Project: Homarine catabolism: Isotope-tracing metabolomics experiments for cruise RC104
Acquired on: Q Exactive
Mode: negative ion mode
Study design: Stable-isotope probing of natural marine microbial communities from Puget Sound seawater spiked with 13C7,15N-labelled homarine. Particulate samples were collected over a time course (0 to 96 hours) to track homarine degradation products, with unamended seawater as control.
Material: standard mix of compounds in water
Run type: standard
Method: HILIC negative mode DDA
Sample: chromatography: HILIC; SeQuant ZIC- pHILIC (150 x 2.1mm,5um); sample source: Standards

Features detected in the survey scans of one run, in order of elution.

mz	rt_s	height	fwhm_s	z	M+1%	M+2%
236.1245	254	2.1e4	111	-	-	-
117.0195	254	2.1e4	34	-	-	-
297.1528	254	1.6e4	33	-	-	-
135.0347	256	1.4e4	19	-	-	-
298.9133	256	1.1e4	17	-	-	-
61.9980	257	2.7e4	14	-	-	-
141.0547	257	2.4e4	33	-	-	-
184.0621	257	2.2e4	16	-	-	-
61.0364	257	1.7e4	21	-	-	-
151.0503	257	1.5e4	26	-	-	-
222.9143	257	1.2e4	29	-	-	-
93.0082	259	4.0e4	22	-	-	-
212.0182	259	3.4e4	12	-	-	-
121.0283	259	2.8e4	13	-	-	-
104.0242	259	2.2e4	36	-	-	-
84.0442	259	1.8e4	41	-	-	-
106.0479	259	1.2e4	20	-	-	-
99.0075	260	6.1e4	12	-	-	-
82.0479	260	2.0e4	112	-	-	-
140.0455	260	1.5e4	37	-	-	-
212.2371	261	4.2e4	17	-	-	-
122.0348	263	6.8e4	17	-	-	-
157.0511	263	6.4e4	17	-	-	-
65.9972	263	5.4e4	27	-	-	-
177.0774	263	3.8e4	34	-	-	-
133.0396	263	2.7e4	36	-	-	-
120.0191	263	2.2e4	10	-	-	-
216.0885	263	2.0e4	18	-	-	-
162.0776	263	1.9e4	30	-	-	-
150.0299	263	1.7e4	46	-	-	-
110.0235	263	1.6e4	32	-	-	-
191.0567	263	1.5e4	8	-	-	-
203.0931	263	1.3e4	9	-	-	-
97.0031	263	1.2e4	21	-	-	-
229.0842	263	1.1e4	13	-	-	-
159.0667	264	6.8e4	34	-	-	-
134.0712	264	4.6e4	24	-	-	-
76.9868	264	3.6e4	36	-	-	-
97.0646	264	2.6e4	34	-	-	-
161.0459	264	2.5e4	25	-	-	-
151.0615	264	1.7e4	24	-	-	-
188.0570	264	1.4e4	12	-	-	-
337.3305	264	1.2e4	55	-	-	-
174.0665	264	1.2e4	17	-	-	-
176.0821	264	1.1e4	25	-	-	-
216.0696	264	1.1e4	10	-	-	-
78.9176	265	7.6e4	37	-	-	-
67.0289	267	1.3e4	22	-	-	-
125.0709	267	1.2e4	43	-	-	-
171.0668	268	7.1e4	24	-	-	-
147.0666	268	5.9e4	10	-	-	-
162.0663	268	4.2e4	22	-	-	-
90.0085	268	2.6e4	33	-	-	-
185.0825	268	1.8e4	53	-	-	-
250.0365	268	1.2e4	19	-	-	-
134.0587	268	1.1e4	25	-	-	-
155.0354	268	1.0e4	11	-	-	-
163.0617	269	7.5e4	22	-	-	-
124.0505	269	6.8e4	22	-	-	-
186.0777	269	5.7e4	27	-	-	-
146.0713	269	4.4e4	22	-	-	-
161.0824	269	2.6e4	33	-	-	-
127.0502	269	2.3e4	29	-	-	-
84.0271	269	2.1e4	19	-	-	-
210.0778	269	1.7e4	23	-	-	-
148.0618	269	1.7e4	48	-	-	-
228.0884	269	1.6e4	22	-	-	-
117.0445	269	1.5e4	8	-	-	-
115.0137	269	1.4e4	25	-	-	-
258.9209	269	1.3e4	56	-	-	-
123.0664	269	1.2e4	12	-	-	-
100.0028	269	1.0e4	28	-	-	-
141.0003	271	6.9e4	16	-	-	-
157.0147	271	6.2e4	5	-	-	-
108.0191	271	5.1e4	17	-	-	-
143.1067	271	3.9e4	50	-	-	-
61.0360	271	3.6e4	18	-	-	-
149.0459	271	3.5e4	21	-	-	-
188.0926	271	1.1e4	9	-	-	-
200.0570	272	1.3e4	17	-	-	-
294.1792	272	1.3e4	21	-	-	-
95.9845	272	1.1e4	32	-	-	-
61.0154	273	2.7e4	12	-	-	-
235.9533	273	2.1e4	72	-	-	-
156.9956	273	1.2e4	29	-	-	-
171.1018	273	1.2e4	57	-	-	-
355.1873	274	2.9e4	31	-	-	-
157.0510	276	5.5e4	7	-	-	-
160.0507	276	2.6e4	20	-	-	-
170.0815	276	1.3e4	40	-	-	-
216.0755	277	1.2e4	13	-	-	-
94.0367	277	1.1e4	19	-	-	-
220.0082	279	1.5e4	12	-	-	-
136.0272	279	1.4e4	21	-	-	-
211.2799	280	4.6e4	9	-	-	-
169.0512	280	1.1e4	23	-	-	-
297.1529	281	1.5e4	34	-	-	-
212.1240	281	1.3e4	17	-	-	-
474.2858	281	1.3e4	38	-	-	-
141.0004	283	7.5e4	13	-	-	-
157.0511	283	5.7e4	33	-	-	-
157.0148	283	5.2e4	12	-	-	-
98.0347	283	2.6e4	8	-	-	-
220.0085	283	1.8e4	12	-	-	-
129.0546	284	5.4e4	110	-	-	-
136.0335	284	4.5e4	26	-	-	-
76.0028	284	1.8e4	11	-	-	-
212.0254	284	1.8e4	53	-	-	-
265.1573	284	1.8e4	56	-	-	-
69.0082	284	1.6e4	11	-	-	-
115.0137	284	1.3e4	11	-	-	-
154.9464	285	2.5e4	58	-	-	-
160.0143	285	1.2e4	48	-	-	-
76.9868	287	2.4e4	17	-	-	-
121.0283	288	2.2e4	15	-	-	-
212.1332	288	1.9e4	15	-	-	-
143.0703	288	1.0e4	37	-	-	-
171.0267	289	1.0e4	29	-	-	-
212.1312	291	3.9e4	41	-	-	-
145.9697	291	1.4e4	41	-	-	-
131.0352	293	7.1e4	8	-	-	-
147.0666	293	6.2e4	8	-	-	-
211.2800	293	4.4e4	20	-	-	-
66.0085	293	3.4e4	13	-	-	-
104.0242	293	2.7e4	13	-	-	-
158.0462	293	1.6e4	15	-	-	-
216.0885	293	1.3e4	12	-	-	-
94.0034	293	1.2e4	12	-	-	-
117.0194	293	1.1e4	21	-	-	-
99.0551	293	1.0e4	11	-	-	-
133.9437	293	1.0e4	9	-	-	-
157.0148	295	5.9e4	7	-	-	-
222.9143	295	1.0e4	8	-	-	-
141.0003	296	7.2e4	34	-	-	-
188.0922	296	1.6e4	11	-	-	-
292.1402	296	1.5e4	29	-	-	-
198.9538	296	1.5e4	29	-	-	-
77.9683	296	1.5e4	23	-	-	-
91.9798	296	1.1e4	12	-	-	-
212.0256	297	1.7e4	49	-	-	-
212.0189	299	2.1e4	12	-	-	-
61.0258	299	2.1e4	28	-	-	-
135.0347	299	1.3e4	43	-	-	-
230.1395	300	3.1e4	27	-	-	-
376.1223	301	4.1e4	43	-	-	-
189.0775	301	3.4e4	15	-	-	-
133.0590	301	2.1e4	23	-	-	-
119.0239	301	1.2e4	26	-	-	-
212.1226	302	2.0e4	60	-	-	-
184.0067	302	1.4e4	107	-	-	-
258.9210	302	1.2e4	15	-	-	-
212.0169	304	3.9e4	12	-	-	-
294.1791	304	1.2e4	20	-	-	-
235.9533	305	1.6e4	25	-	-	-
124.0004	305	1.1e4	13	-	-	-
164.0344	306	1.7e4	30	-	-	-
128.0342	306	1.2e4	25	-	-	-
330.9999	306	1.0e4	12	-	-	-
92.9945	308	1.1e4	13	-	-	-
135.0431	309	7.0e4	23	-	-	-
211.9116	309	3.2e4	22	-	-	-
107.0367	309	1.2e4	13	-	-	-
281.2485	310	1.8e4	109	-	-	-
188.0919	310	1.7e4	9	-	-	-
171.0192	310	1.5e4	28	-	-	-
131.0352	312	4.2e4	5	-	-	-
171.0669	312	3.8e4	9	-	-	-
61.0146	312	1.7e4	8	-	-	-
211.0666	312	1.5e4	48	-	-	-
95.9843	312	1.3e4	21	-	-	-
198.0455	312	1.2e4	17	-	-	-
61.1152	313	2.3e4	20	-	-	-
61.0206	313	1.2e4	9	-	-	-
212.8750	315	3.1e4	10	-	-	-
121.0283	315	2.7e4	28	-	-	-
294.1791	315	1.6e4	11	-	-	-
156.0282	316	1.6e4	15	-	-	-
96.9588	316	1.4e4	16	-	-	-
61.0162	317	6.4e4	15	-	-	-
61.0257	317	1.4e4	9	-	-	-
124.0004	317	1.3e4	15	-	-	-
100.9448	318	2.5e4	38	-	-	-
142.0500	318	1.3e4	20	-	-	-
114.9332	318	1.1e4	26	-	-	-
316.1512	320	2.3e4	30	-	-	-
265.1573	320	1.7e4	20	-	-	-
61.0029	320	1.6e4	98	-	-	-
216.0757	320	1.4e4	22	-	-	-
91.9798	321	1.0e4	8	-	-	-
131.0351	322	4.1e4	9	-	-	-
66.0085	322	2.4e4	20	-	-	-
202.0728	322	1.9e4	7	-	-	-
115.0026	322	1.4e4	59	-	-	-
164.0456	322	1.3e4	41	-	-	-
248.9730	324	1.5e4	23	-	-	-
212.2370	325	3.5e4	11	-	-	-
211.9134	325	2.2e4	9	-	-	-
84.0442	325	1.0e4	21	-	-	-
211.9116	326	3.4e4	9	-	-	-
121.0283	326	2.4e4	9	-	-	-
115.0056	326	1.2e4	14	-	-	-
84.0191	327	2.0e4	14	-	-	-
61.0034	327	2.0e4	42	-	-	-
84.0271	327	1.7e4	40	-	-	-
337.3304	329	1.0e4	12	-	-	-
443.6434	330	6.1e4	24	-	-	-
212.1312	330	4.3e4	37	-	-	-
61.1153	330	2.6e4	9	-	-	-
206.8368	330	2.2e4	14	-	-	-
215.0822	330	2.0e4	104	-	-	-
113.0344	330	1.6e4	29	-	-	-
182.9305	330	1.5e4	8	-	-	-
162.9591	331	6.5e4	116	-	-	-
158.0073	331	4.5e4	46	-	-	-
65.9972	333	4.0e4	38	-	-	-
159.0664	333	3.0e4	7	-	-	-
212.1236	333	1.7e4	47	-	-	-
162.0776	333	1.4e4	29	-	-	-
95.9844	333	1.2e4	16	-	-	-
104.0241	333	1.2e4	17	-	-	-
294.9035	334	1.5e4	35	-	-	-
96.9588	334	1.4e4	9	-	-	-
276.7992	335	2.6e4	14	-	-	-
170.0414	335	1.7e4	11	-	-	-
150.0299	335	1.3e4	18	-	-	-
61.0165	336	6.2e4	5	-	-	-
113.0538	336	5.8e4	26	-	-	-
215.8370	336	3.3e4	31	-	-	-
96.9836	336	2.2e4	42	-	-	-
173.0460	336	1.6e4	18	-	-	-
119.0239	336	1.6e4	40	-	-	-
120.0191	336	1.5e4	19	-	-	-
92.0323	336	1.4e4	11	-	-	-
138.0298	336	1.3e4	24	-	-	-
113.0475	336	1.3e4	21	-	-	-
225.0888	336	1.2e4	44	-	-	-
212.0172	338	4.0e4	19	-	-	-
61.0361	338	3.5e4	15	-	-	-
445.6416	338	3.2e4	22	1	35	-
380.7139	338	2.5e4	17	-	-	-
121.0283	338	2.2e4	14	-	-	-
61.0255	338	1.9e4	14	-	-	-
116.0786	338	1.1e4	12	-	-	-
61.0169	339	6.5e4	15	-	-	-
108.0384	339	2.1e4	8	-	-	-
226.8300	339	2.0e4	22	-	-	-
132.0193	339	1.3e4	10	-	-	-
131.0352	340	5.5e4	14	-	-	-
211.2803	340	5.4e4	13	-	-	-
212.8732	340	5.2e4	17	-	-	-
244.9056	340	2.8e4	9	-	-	-
61.0358	340	2.7e4	39	-	-	-
300.8702	340	2.0e4	24	-	-	-
259.8386	340	1.8e4	33	-	-	-
258.9211	340	1.6e4	46	-	-	-
157.0107	340	1.5e4	10	-	-	-
160.0508	340	1.4e4	15	-	-	-
184.0621	340	1.4e4	16	-	-	-
161.0460	340	1.4e4	15	-	-	-
200.0934	340	1.3e4	28	-	-	-
126.9303	340	1.1e4	14	-	-	-
151.0616	340	1.1e4	9	-	-	-
126.5359	340	1.0e4	13	-	-	-
74.0316	341	4.2e4	24	-	-	-
159.0667	341	4.1e4	21	-	-	-
444.6429	341	1.9e4	19	-	-	-
229.8403	343	2.3e4	38	-	-	-
167.9517	343	1.8e4	60	-	-	-
98.9326	343	1.3e4	9	-	-	-
273.0761	344	1.1e4	13	-	-	-
116.0341	345	1.3e4	9	-	-	-
251.0317	345	1.3e4	10	-	-	-
131.0351	347	5.6e4	7	-	-	-
107.0368	347	1.6e4	7	-	-	-
294.1791	347	1.5e4	41	-	-	-
171.1017	347	1.3e4	31	-	-	-
182.9306	347	1.2e4	57	-	-	-
160.0143	347	1.1e4	10	-	-	-
69.0082	348	2.1e4	20	-	-	-
224.8028	349	1.3e4	20	-	-	-
77.9683	350	1.3e4	25	-	-	-
113.0345	350	1.3e4	48	-	-	-
115.0501	351	1.2e4	15	-	-	-
289.8908	351	1.0e4	13	-	-	-
141.0003	353	7.5e4	33	-	-	-
98.0347	353	2.0e4	18	-	-	-
312.0111	353	1.1e4	18	-	-	-
298.9133	353	1.1e4	28	-	-	-
212.0175	354	3.8e4	45	-	-	-
121.0283	354	2.6e4	11	-	-	-
227.2011	356	2.9e4	23	-	-	-
71.0126	356	1.3e4	27	-	-	-
188.0923	356	1.0e4	10	-	-	-
78.9656	357	1.0e4	24	-	-	-
116.9584	358	2.3e4	56	-	-	-
297.1529	358	1.7e4	33	-	-	-
98.9656	358	1.2e4	48	-	-	-
273.9169	359	1.4e4	44	-	-	-
211.2803	361	5.1e4	10	-	-	-
159.0664	361	2.2e4	7	-	-	-
104.9268	361	1.9e4	44	-	-	-
212.0256	361	1.9e4	58	3	54	-
198.9538	361	1.6e4	44	-	-	-
139.0502	361	1.4e4	8	-	-	-
98.9478	363	5.7e4	51	-	-	-
236.1245	363	1.6e4	29	-	-	-
156.9955	363	1.5e4	10	-	-	-
211.0666	363	1.4e4	21	-	-	-
337.3306	363	1.2e4	23	-	-	-
143.1067	365	4.1e4	153	-	-	-
137.0233	365	1.4e4	31	-	-	-
250.0365	365	1.2e4	30	-	-	-
61.0167	366	7.6e4	10	-	-	-
121.0282	366	2.2e4	6	-	-	-
61.0256	366	1.5e4	13	-	-	-
117.0910	366	1.1e4	12	-	-	-
207.9445	367	2.5e4	28	-	-	-
184.0067	367	1.4e4	100	-	-	-
212.0315	367	1.1e4	17	-	-	-
159.0664	369	3.9e4	8	-	-	-
142.0499	369	3.3e4	16	-	-	-
69.0082	369	2.0e4	23	-	-	-
161.0460	369	2.0e4	46	-	-	-
98.0347	369	1.9e4	27	-	-	-
162.0776	369	1.9e4	28	-	-	-
84.0191	369	1.8e4	17	-	-	-
94.0286	369	1.5e4	79	-	-	-
67.0289	369	1.2e4	18	-	-	-
131.0703	370	5.0e4	41	-	-	-
154.0864	370	4.0e4	148	-	-	-
61.0029	370	1.7e4	48	-	-	-
171.1018	370	1.3e4	9	-	-	-
114.9329	370	1.3e4	32	-	-	-
135.0348	370	1.0e4	26	-	-	-
115.0025	370	1.0e4	22	-	-	-
76.9868	371	2.9e4	17	-	-	-
211.9130	371	2.4e4	21	-	-	-
115.0501	371	1.5e4	25	-	-	-
104.0242	371	1.5e4	13	-	-	-
110.0236	371	1.2e4	29	-	-	-
141.0004	372	7.3e4	29	-	-	-
118.0399	372	7.1e4	22	-	-	-
186.0778	372	6.0e4	6	-	-	-
159.0668	372	4.9e4	19	-	-	-
146.0714	372	4.1e4	18	-	-	-
144.0557	372	3.7e4	28	-	-	-
185.0826	372	2.4e4	24	-	-	-
202.0729	372	2.3e4	22	-	-	-
158.0463	372	1.6e4	24	-	-	-
173.0461	372	1.6e4	40	-	-	-
191.0568	372	1.3e4	9	-	-	-
133.0397	374	2.0e4	28	-	-	-
216.0885	374	1.8e4	25	-	-	-
84.0442	374	1.7e4	42	-	-	-
184.0621	374	1.6e4	25	-	-	-
84.0272	374	1.3e4	9	-	-	-
158.0714	374	1.3e4	23	-	-	-
337.3305	374	1.3e4	24	-	-	-
74.0235	375	1.6e4	72	-	-	-
128.0342	375	1.3e4	9	-	-	-
100.0028	376	1.1e4	14	-	-	-
212.2370	377	4.4e4	21	-	-	-
194.9391	377	1.6e4	55	-	-	-
94.0367	377	1.2e4	40	-	-	-
225.0888	377	1.2e4	18	-	-	-
150.0299	380	1.7e4	25	-	-	-
297.1530	380	1.2e4	12	-	-	-
191.0932	380	1.2e4	15	-	-	-
61.0033	381	1.3e4	11	-	-	-
157.0511	383	7.5e4	20	-	-	-
147.0666	383	7.0e4	18	-	-	-
162.0664	383	4.2e4	28	-	-	-
121.0283	383	3.7e4	9	-	-	-
149.0459	383	3.4e4	21	-	-	-
116.0242	383	2.4e4	14	-	-	-
156.0558	383	2.3e4	13	-	-	-
200.0934	383	2.2e4	21	-	-	-
183.0669	383	1.8e4	25	-	-	-
157.0108	383	1.7e4	27	-	-	-
160.0144	383	1.7e4	7	-	-	-
160.0620	383	1.6e4	23	-	-	-
140.0455	383	1.5e4	19	-	-	-
95.9843	384	1.4e4	47	-	-	-
92.0323	384	1.2e4	22	-	-	-
95.0602	385	1.4e4	78	-	-	-
133.9437	385	1.1e4	12	-	-	-
212.1319	387	3.9e4	19	-	-	-
135.0553	387	1.9e4	15	-	-	-
211.0621	387	1.5e4	36	-	-	-
216.1238	387	1.1e4	12	-	-	-
137.0709	387	1.1e4	10	-	-	-
333.1190	388	1.7e4	20	-	-	-
188.0919	388	1.6e4	15	-	-	-
96.9588	388	1.6e4	8	-	-	-
98.9656	388	1.2e4	20	-	-	-
61.0181	389	4.7e4	8	-	-	-
103.0136	389	1.7e4	27	-	-	-
211.0666	389	1.6e4	10	-	-	-
157.0861	389	1.1e4	9	-	-	-
362.1069	391	2.6e4	28	-	-	-
